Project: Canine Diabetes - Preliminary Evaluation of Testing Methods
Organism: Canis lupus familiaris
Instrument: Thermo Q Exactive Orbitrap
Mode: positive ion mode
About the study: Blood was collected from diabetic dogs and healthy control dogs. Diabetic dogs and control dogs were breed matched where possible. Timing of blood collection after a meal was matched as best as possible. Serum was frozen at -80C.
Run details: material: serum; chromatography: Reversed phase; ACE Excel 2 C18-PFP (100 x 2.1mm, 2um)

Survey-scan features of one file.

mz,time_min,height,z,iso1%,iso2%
147.089,1.57,1.8e5,-,-,-
90.977,1.58,1.8e5,-,-,-
167.092,1.59,3.4e5,1,8,-
174.112,1.59,2.2e5,-,-,-
131.034,1.62,2.5e5,-,-,-
111.092,1.62,7.2e5,1,7,-
97.028,1.64,3.2e5,-,-,-
118.050,1.65,2.1e5,-,-,-
155.081,1.66,8.0e5,1,8,-
144.121,1.66,2.3e5,-,-,-
83.022,1.66,2.2e5,-,-,-
158.129,1.66,1.7e5,-,-,-
103.050,1.68,2.7e5,-,-,-
150.058,1.69,1.2e6,1,6,5
172.040,1.69,5.7e5,1,6,5
195.116,1.69,2.2e5,-,-,-
184.058,1.70,1.8e5,-,-,-
120.065,1.70,2.8e5,-,-,-
162.076,1.71,1.3e6,1,7,-
130.034,1.71,2.6e5,-,-,-
148.096,1.75,6.1e5,1,7,-
258.108,1.75,2.5e5,-,-,-
231.083,1.75,2.1e5,-,-,-
188.128,1.76,2.2e5,-,-,-
208.063,1.76,5.6e5,1,8,6
146.042,1.76,2.9e5,-,-,-
120.536,1.76,3.3e5,-,-,-
125.528,1.76,2.5e5,-,-,-
214.002,1.76,2.3e5,-,-,-
259.092,1.77,4.2e5,1,11,-
109.028,1.77,4.0e5,-,-,-
100.023,1.77,3.7e5,-,-,-
232.012,1.77,2.7e5,-,-,-
271.000,1.77,2.3e5,-,-,-
114.021,1.77,2.0e5,-,-,-
178.541,1.77,2.0e5,2,14,-
143.539,1.77,4.6e5,-,-,-
123.026,1.77,4.3e5,-,-,-
111.531,1.77,3.6e5,-,-,-
135.036,1.77,1.9e5,-,-,-
84.044,1.78,4.1e5,-,-,-
229.974,1.78,4.0e5,-,-,-
190.082,1.78,2.8e5,-,-,-
226.079,1.78,2.8e5,-,-,-
129.055,1.82,2.4e5,-,-,-
115.039,1.84,2.5e5,-,-,-
154.047,1.84,1.1e6,1,6,-
168.065,1.84,1.1e6,1,9,-
115.028,1.84,3.7e5,-,-,-
177.123,1.84,2.5e5,1,9,-
150.054,1.85,2.2e5,1,8,-
210.060,1.87,3.4e5,1,7,-
129.018,1.87,2.9e5,-,-,-
145.513,1.87,2.6e5,-,-,-
215.016,1.87,1.8e5,-,-,-
146.081,1.87,1.6e5,-,-,-
147.076,1.88,2.5e5,-,-,-
195.958,1.88,2.5e5,-,-,-
172.943,1.88,2.1e5,-,-,-
121.072,1.89,2.5e5,-,-,-
175.107,1.92,1.8e5,-,-,-
188.128,1.94,2.0e5,-,-,-
138.043,1.95,7.0e5,-,-,-
160.031,1.95,2.8e5,-,-,-
126.524,1.95,1.8e5,-,-,-
220.998,1.95,1.8e5,-,-,-
183.051,1.95,2.3e5,-,-,-
109.076,1.96,5.3e5,1,6,-
175.001,1.96,3.5e5,-,-,-
273.084,1.96,6.9e5,1,11,-
177.063,1.96,2.3e5,-,-,-
152.070,1.97,5.6e5,1,8,-
85.028,1.97,2.9e5,-,-,-
122.012,1.98,2.3e5,-,-,-
191.013,1.98,1.7e5,-,-,-
100.515,1.98,1.1e6,-,-,-
186.991,1.98,7.9e5,1,6,3
115.007,1.98,6.4e5,1,5,-
147.002,1.98,3.2e5,-,-,-
177.007,1.98,2.2e5,-,-,-
182.012,1.98,2.1e5,-,-,-
165.013,1.98,1.9e5,-,-,-
205.001,1.98,2.6e5,-,-,-
110.022,1.98,2.4e5,-,-,-
174.968,1.98,1.9e5,-,-,-
142.525,1.98,1.7e5,-,-,-
112.023,1.99,6.4e5,-,-,-
113.071,2.01,2.1e5,1,14,-
161.024,2.03,2.1e5,-,-,-
153.063,2.05,3.5e5,-,-,-
124.028,2.08,6.1e5,-,-,-
144.541,2.08,5.5e5,-,-,-
149.018,2.08,5.3e5,-,-,-
184.028,2.08,2.1e5,-,-,-
167.029,2.08,2.0e5,-,-,-
135.536,2.08,1.8e5,-,-,-
110.528,2.08,7.7e5,-,-,-
176.051,2.08,5.9e5,2,13,-
207.017,2.08,5.8e5,1,6,-
280.090,2.08,4.3e5,1,12,-
101.523,2.08,3.6e5,-,-,-
247.048,2.08,3.1e5,-,-,-
293.053,2.08,2.9e5,1,12,-
133.535,2.08,2.3e5,-,-,-
193.028,2.08,2.3e5,-,-,-
263.021,2.08,2.3e5,-,-,-
97.991,2.08,2.2e5,-,-,-
188.091,2.08,1.8e5,-,-,-
184.992,2.08,1.8e5,-,-,-
515.209,2.09,8.6e5,1,22,4
161.012,2.09,1.9e5,-,-,-
124.050,2.09,4.2e5,-,-,-
130.086,2.10,1.8e5,-,-,-
485.198,2.11,3.0e5,1,22,-
134.027,2.12,4.2e5,-,-,-
182.030,2.13,6.1e5,1,5,-
455.188,2.13,9.4e5,1,22,5
138.052,2.14,4.9e5,-,-,-
477.169,2.14,4.8e5,1,23,-
79.519,2.14,1.8e5,-,-,-
70.013,2.15,1.1e6,-,-,-
190.118,2.15,4.6e5,-,-,-
142.085,2.15,4.6e5,-,-,-
98.060,2.16,1.8e5,-,-,-
216.054,2.16,7.3e5,-,-,-
75.031,2.16,2.2e5,-,-,-
263.196,2.17,6.2e5,-,-,-
176.066,2.17,5.4e5,-,-,-
232.026,2.17,3.4e5,-,-,-
230.124,2.17,1.7e5,-,-,-
347.147,2.17,2.6e5,-,-,-
126.990,2.17,2.1e5,-,-,-
87.093,2.17,1.9e5,-,-,-
70.013,2.18,1.1e6,-,-,-
169.033,2.18,9.0e5,-,-,-
234.064,2.18,1.9e5,-,-,-
432.237,2.18,2.5e5,-,-,-
81.521,2.19,7.9e5,-,-,-
263.159,2.19,2.0e5,-,-,-
141.091,2.19,1.7e5,-,-,-
83.060,2.19,9.3e5,-,-,-
90.055,2.19,4.4e5,-,-,-
135.109,2.19,2.5e5,-,-,-
152.031,2.20,5.3e5,-,-,-
132.004,2.20,2.0e5,-,-,-
144.992,2.21,1.7e5,-,-,-
186.112,2.21,4.5e5,-,-,-
129.055,2.21,1.7e5,-,-,-
131.053,2.22,4.4e5,-,-,-
242.081,2.22,8.6e5,1,10,4
146.081,2.22,5.1e5,-,-,-
110.009,2.22,2.0e5,-,-,-
221.091,2.23,4.2e5,-,-,-
88.039,2.23,1.9e5,-,-,-
129.026,2.24,3.8e5,-,-,-
174.991,2.24,2.3e5,-,-,-
117.518,2.25,6.1e5,-,-,-
108.512,2.25,5.2e5,-,-,-
120.020,2.25,4.8e5,-,-,-
119.034,2.25,2.2e5,-,-,-
202.985,2.25,1.6e5,-,-,-
105.037,2.26,1.7e5,-,-,-
261.027,2.27,1.7e5,-,-,-
140.023,2.27,5.1e5,-,-,-
84.081,2.27,2.3e5,-,-,-
266.074,2.28,4.0e5,1,9,-
113.071,2.28,2.8e5,1,11,-
153.063,2.29,3.1e5,-,-,-
119.533,2.29,1.8e5,-,-,-
92.517,2.29,2.0e5,-,-,-
204.979,2.29,1.3e6,1,6,4
207.017,2.29,1.2e6,1,6,-
142.038,2.29,7.0e5,-,-,-
124.028,2.29,6.3e5,-,-,-
247.048,2.29,4.7e5,-,-,-
293.053,2.29,4.0e5,1,10,-
127.037,2.29,3.4e5,-,-,-
184.028,2.29,3.3e5,-,-,-
167.029,2.29,3.2e5,-,-,-
233.059,2.29,2.8e5,-,-,-
161.012,2.29,2.5e5,-,-,-
230.033,2.29,2.3e5,-,-,-
111.030,2.29,2.2e5,-,-,-
202.038,2.29,2.2e5,-,-,-
200.000,2.29,2.1e5,-,-,-
97.991,2.29,2.0e5,-,-,-
263.021,2.29,1.9e5,-,-,-
184.992,2.29,1.9e5,-,-,-
179.022,2.29,1.8e5,-,-,-
143.001,2.29,1.7e5,-,-,-
190.045,2.29,1.7e5,-,-,-
105.055,2.30,1.3e6,1,5,-
149.018,2.30,6.6e5,1,5,-
133.535,2.30,4.5e5,-,-,-
122.538,2.30,4.0e5,-,-,-
193.028,2.30,2.5e5,-,-,-
145.043,2.30,2.4e5,-,-,-
265.059,2.30,2.2e5,-,-,-
166.017,2.30,1.9e5,-,-,-
253.065,2.30,1.7e5,-,-,-
191.040,2.30,1.7e5,-,-,-
101.523,2.30,1.1e6,-,-,-
143.118,2.32,1.8e5,-,-,-
169.058,2.33,3.4e5,1,7,-
129.066,2.35,8.6e5,1,6,-
86.060,2.35,3.5e5,-,-,-
164.948,2.37,1.8e5,-,-,-
125.002,2.38,2.2e5,-,-,-
157.973,2.38,2.0e5,-,-,-
161.969,2.38,1.6e5,-,-,-
83.022,2.38,2.7e5,-,-,-
97.028,2.39,1.8e5,-,-,-
150.091,2.40,4.7e5,1,12,-
168.101,2.40,3.0e5,1,9,-
134.987,2.40,2.4e5,-,-,-
99.003,2.40,3.0e5,-,-,-
100.033,2.40,2.6e5,-,-,-
92.522,2.40,2.1e5,-,-,-
203.138,2.41,9.7e5,1,9,-
139.963,2.41,3.9e5,-,-,-
96.159,2.42,7.2e5,-,-,-
175.022,2.43,5.3e5,-,-,-
70.013,2.43,1.1e6,-,-,-
83.060,2.43,9.3e5,-,-,-
73.028,2.43,2.8e5,-,-,-
87.093,2.44,2.9e5,-,-,-
366.689,2.44,2.1e5,-,-,-
75.031,2.44,6.9e5,-,-,-
263.196,2.44,9.9e5,1,12,-
216.054,2.44,9.6e5,-,-,-
91.113,2.44,9.4e5,-,-,-
137.118,2.44,4.0e5,-,-,-
363.120,2.44,2.3e5,-,-,-
432.237,2.45,6.6e5,1,15,-
347.148,2.45,5.1e5,-,-,-
234.064,2.45,2.8e5,-,-,-
170.057,2.45,1.9e5,-,-,-
232.026,2.45,3.9e5,-,-,-
176.066,2.45,6.9e5,-,-,-
285.178,2.45,2.2e5,-,-,-
301.142,2.46,2.9e5,-,-,-
135.945,2.46,2.7e5,-,-,-
135.109,2.46,2.4e5,-,-,-
160.103,2.46,2.3e5,-,-,-
130.049,2.46,1.8e5,-,-,-
91.027,2.47,4.9e5,-,-,-
70.013,2.47,1.0e6,-,-,-
176.091,2.47,2.8e5,-,-,-
213.036,2.47,2.1e5,-,-,-
129.055,2.47,1.6e5,-,-,-
127.039,2.47,3.2e5,-,-,-
88.023,2.48,1.0e6,-,-,-
86.118,2.48,2.7e5,-,-,-
131.942,2.49,9.3e5,-,-,-
115.075,2.49,2.3e5,-,-,-
132.260,2.49,1.2e6,-,-,-
188.054,2.49,6.2e5,-,-,-
166.072,2.49,9.7e5,-,-,-
131.946,2.49,6.3e5,-,-,-
114.066,2.50,2.0e5,-,-,-
74.060,2.50,1.7e5,-,-,-
132.263,2.51,4.3e5,-,-,-
79.519,2.51,1.7e5,-,-,-
203.052,2.51,1.7e5,-,-,-
143.959,2.52,1.8e5,-,-,-
89.035,2.55,2.5e5,-,-,-
118.942,2.55,1.3e6,-,-,-
245.186,2.56,1.8e5,-,-,-
79.519,2.56,1.7e5,-,-,-
157.097,2.60,7.6e5,1,9,-
130.086,2.60,6.0e5,1,6,-
294.154,2.64,3.5e5,1,13,-
226.083,2.68,4.5e5,1,7,-
198.052,2.68,1.7e5,-,-,-
203.007,2.69,4.9e5,1,7,-
181.026,2.69,2.0e5,-,-,-
113.034,2.75,7.7e5,1,5,-
245.076,2.75,3.1e5,1,10,-
171.534,2.76,2.0e5,2,14,-
126.066,2.82,8.9e5,-,-,-
160.133,2.83,9.3e5,1,8,-
121.040,2.84,6.8e5,1,6,-
202.107,2.86,3.0e5,1,9,-
251.074,2.88,2.2e5,-,-,-
114.055,2.91,2.7e5,1,9,-
116.107,2.93,5.9e5,1,7,-
294.154,2.94,6.0e5,1,14,-
188.128,3.00,9.8e5,1,10,-
194.084,3.00,4.6e5,1,10,-
151.039,3.01,3.9e5,1,9,-
156.065,3.11,1.8e5,-,-,-
153.052,3.16,6.0e5,-,-,-
113.060,3.16,6.2e5,1,5,-
131.070,3.16,2.3e5,1,7,-
83.022,3.19,3.9e5,-,-,-
157.974,3.24,2.2e5,-,-,-
171.149,3.24,2.1e5,-,-,-
170.024,3.30,3.4e5,1,7,-
194.084,3.31,4.9e5,1,12,-
97.028,3.31,2.3e5,-,-,-
148.043,3.32,2.2e5,-,-,-
79.520,3.32,1.7e5,-,-,-
186.981,3.33,2.1e5,-,-,-
83.060,3.33,9.0e5,1,6,-
266.033,3.33,6.7e5,1,13,-
220.037,3.33,4.5e5,-,-,-
210.083,3.33,3.2e5,-,-,-
189.104,3.33,2.3e5,-,-,-
171.075,3.34,5.8e5,-,-,-
282.005,3.34,1.9e5,-,-,-
119.049,3.34,7.2e5,1,7,-
147.044,3.34,6.8e5,-,-,-
363.154,3.34,4.0e5,1,21,-
142.095,3.34,3.6e5,-,-,-
226.045,3.34,2.1e5,-,-,-
385.136,3.34,1.9e5,1,27,-
107.049,3.35,3.4e5,-,-,-
146.081,3.41,1.8e5,-,-,-
148.097,3.52,1.8e5,-,-,-
181.053,3.52,2.3e5,1,7,-
186.112,3.55,2.6e5,1,9,-
105.003,3.56,2.7e5,-,-,-
282.119,3.59,4.0e5,1,15,-
147.065,3.63,1.7e5,-,-,-
169.047,3.65,1.8e5,-,-,-
149.043,3.70,2.2e5,-,-,-
192.159,3.70,1.8e5,-,-,-
204.134,3.72,1.1e6,1,9,-
144.065,3.77,3.2e5,-,-,-
221.092,3.77,4.5e5,-,-,-
204.134,3.93,3.1e5,-,-,-
101.060,4.02,4.6e5,1,7,-
148.097,4.02,3.6e5,-,-,-
161.969,4.02,1.8e5,-,-,-
141.052,4.02,4.4e5,1,6,-
121.072,4.13,1.9e5,-,-,-
287.984,4.15,1.8e5,-,-,-
264.968,4.17,2.4e5,1,9,-
172.096,4.18,3.5e5,1,9,-
190.107,4.18,1.6e5,-,-,-
173.078,4.22,8.4e5,-,-,-
151.096,4.22,3.5e5,1,7,-
203.139,4.35,3.4e5,1,11,-
98.984,4.54,3.3e5,-,-,-
166.986,4.57,3.1e5,-,-,-
85.028,4.61,2.9e5,-,-,-
139.982,4.62,7.4e5,-,-,-
106.992,4.62,2.5e5,-,-,-
226.104,4.62,3.3e5,1,11,-
151.061,4.69,1.7e5,-,-,-
97.008,4.79,1.8e5,-,-,-
144.065,4.81,2.4e5,1,9,-
152.997,4.87,2.3e5,-,-,-
153.066,4.87,2.2e5,1,9,21
134.987,4.91,2.6e5,-,-,-
126.998,4.93,4.2e5,-,-,-
105.003,4.93,3.0e5,-,-,-
125.002,4.93,2.7e5,-,-,-
120.981,4.95,1.3e6,-,-,-
136.953,4.95,1.0e6,-,-,-
164.948,4.95,2.2e5,-,-,-
116.966,4.95,5.5e5,-,-,-
101.079,4.96,1.8e5,-,-,-
130.965,5.03,9.5e5,-,-,-
79.520,5.05,1.6e5,-,-,-
99.003,5.11,3.8e5,-,-,-
83.022,5.27,4.4e5,-,-,-
156.042,5.35,1.9e5,-,-,-
128.019,5.57,4.9e5,-,-,-
222.079,5.59,9.4e5,1,10,4
130.050,5.59,3.4e5,-,-,-
160.035,5.60,1.8e5,-,-,-
269.107,5.62,6.7e5,-,-,-
152.070,5.62,4.1e5,1,10,-
290.085,5.62,4.5e5,-,-,-
136.061,5.64,3.1e5,1,6,-
120.039,5.73,2.0e5,-,-,-
117.536,5.73,2.0e5,-,-,-
129.044,5.73,2.0e5,-,-,-
148.018,5.80,1.8e5,-,-,-
120.024,5.82,3.9e5,-,-,-
130.050,5.82,3.7e5,1,7,-
160.035,5.82,2.5e5,-,-,-
122.019,5.82,5.5e5,-,-,-
244.061,5.82,2.2e5,1,11,-
151.030,5.83,2.6e5,2,14,-
150.014,5.83,6.0e5,1,5,-
247.128,5.86,5.4e5,1,11,-
122.547,5.87,1.9e5,-,-,-
431.387,5.90,6.6e5,-,-,-
157.170,5.90,6.2e5,-,-,-
128.641,5.90,1.8e5,-,-,-
140.143,5.91,2.8e5,1,10,-
433.384,5.91,2.1e5,1,31,-
180.989,5.91,1.9e5,-,-,-
158.003,5.92,6.3e5,-,-,-
432.390,5.92,1.8e5,-,-,-
230.138,5.95,2.0e5,1,13,-
178.053,5.95,2.2e5,-,-,-
130.008,5.97,3.4e5,1,5,-
